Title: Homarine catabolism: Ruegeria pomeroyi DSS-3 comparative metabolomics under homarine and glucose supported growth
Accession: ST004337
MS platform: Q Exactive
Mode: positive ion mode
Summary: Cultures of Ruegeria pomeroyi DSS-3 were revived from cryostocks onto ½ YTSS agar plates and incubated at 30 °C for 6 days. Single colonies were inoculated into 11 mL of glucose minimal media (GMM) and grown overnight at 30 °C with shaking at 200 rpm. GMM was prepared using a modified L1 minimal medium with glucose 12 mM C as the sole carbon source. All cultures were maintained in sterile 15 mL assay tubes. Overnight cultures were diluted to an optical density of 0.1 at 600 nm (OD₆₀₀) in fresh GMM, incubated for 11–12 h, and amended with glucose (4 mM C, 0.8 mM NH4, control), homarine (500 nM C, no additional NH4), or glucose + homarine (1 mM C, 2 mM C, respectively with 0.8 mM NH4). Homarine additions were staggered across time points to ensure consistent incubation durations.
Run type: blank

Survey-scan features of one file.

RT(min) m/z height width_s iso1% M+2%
11.69 85.029 2.2e4 13 - -
11.69 229.980 1.8e4 15 - -
11.69 186.016 1.7e4 5 - -
11.69 61.042 1.7e4 11 - -
11.69 384.358 1.6e4 109 - -
11.69 130.123 1.6e4 7 - -
11.69 172.060 1.6e4 7 - -
11.69 119.084 1.5e4 107 - -
11.69 245.096 1.5e4 73 - -
11.69 339.066 1.5e4 7 - -
11.71 106.050 1.1e5 14 - -
11.71 355.042 2.0e4 10 - -
11.71 403.112 1.8e4 12 - -
11.71 456.883 1.5e4 10 - -
11.71 137.107 1.4e4 8 - -
11.71 178.058 1.3e4 60 - -
11.72 106.087 1.2e5 147 - -
11.72 361.059 7.4e4 8 - -
11.72 227.034 4.2e4 12 - -
11.72 333.061 3.5e4 8 - -
11.72 268.060 3.4e4 15 - -
11.72 383.042 3.3e4 10 - -
11.72 317.083 2.2e4 8 - -
11.72 156.991 2.1e4 10 - -
11.72 175.108 1.9e4 13 - -
11.72 270.002 1.7e4 8 - -
11.72 233.038 1.6e4 8 - -
11.72 246.243 1.4e4 13 - -
11.74 170.042 1.0e5 11 - -
11.74 339.077 3.9e4 8 - -
11.74 233.051 2.2e4 13 - -
11.74 139.050 2.0e4 85 - -
11.74 82.066 2.0e4 13 - -
11.74 249.016 2.0e4 12 - -
11.74 227.288 1.9e4 16 - -
11.74 154.123 1.8e4 39 - -
11.76 207.998 5.5e4 12 - -
11.76 140.037 4.5e4 45 - -
11.76 149.058 3.9e4 10 - -
11.76 248.020 2.9e4 10 - -
11.76 193.028 2.8e4 12 - -
11.76 131.034 2.1e4 11 - -
11.76 149.117 1.8e4 13 - -
11.76 142.086 1.6e4 37 - -
11.76 501.214 1.5e4 5 - -
11.76 147.596 1.4e4 7 - -
11.77 145.986 2.8e4 224 - -
11.77 147.080 1.9e4 26 - -
11.77 339.264 1.7e4 50 - -
11.77 155.118 1.6e4 170 - -
11.77 252.083 1.6e4 15 - -
11.77 562.149 1.5e4 8 - -
11.77 164.007 1.5e4 64 - -
11.79 95.025 1.3e5 302 - -
11.79 546.182 9.9e4 8 - -
11.79 502.217 9.4e4 8 - -
11.79 568.163 2.0e4 8 - -
11.79 120.066 1.9e4 22 - -
11.79 199.169 1.8e4 20 - -
11.79 545.178 1.8e4 7 - -
11.79 288.290 1.5e4 71 - -
11.80 540.164 3.2e4 11 - -
11.80 63.064 3.0e4 182 - -
11.80 61.068 1.8e4 44 - -
11.82 219.098 6.8e4 11 - -
11.82 455.123 3.9e4 14 - -
11.82 315.301 1.7e4 129 - -
11.82 361.172 1.4e4 7 - -
11.83 123.092 4.9e4 209 - -
11.83 128.071 1.9e4 12 - -
11.83 61.062 1.7e4 28 - -
11.83 104.107 1.5e4 33 - -
11.83 133.076 1.4e4 59 - -
11.85 102.046 9.4e4 12 10 -
11.85 360.150 2.4e4 28 - -
11.85 726.346 2.1e4 9 - -
11.85 115.049 2.0e4 7 - -
11.85 137.107 1.4e4 76 - -
11.87 337.153 1.3e5 13 - -
11.87 123.100 1.2e5 262 - -
11.87 151.070 1.1e5 12 - -
11.87 588.234 9.2e4 14 12 -
11.87 89.042 8.6e4 11 - -
11.87 375.139 6.6e4 15 - -
11.87 169.080 5.1e4 11 - -
11.87 301.132 4.0e4 11 - -
11.87 730.299 3.4e4 8 - -
11.87 204.117 3.0e4 11 - -
11.87 132.077 2.3e4 13 - -
11.87 336.150 2.0e4 14 - -
11.87 483.110 1.8e4 11 - -
11.87 789.261 1.5e4 8 - -
11.88 133.059 9.8e4 12 - -
11.88 399.128 9.1e4 14 - -
11.88 392.116 7.2e4 15 - -
11.88 355.164 7.2e4 12 - -
11.88 434.138 3.9e4 11 - -
11.88 186.107 3.6e4 13 - -
11.88 162.009 2.8e4 105 - -
11.88 73.048 2.3e4 11 - -
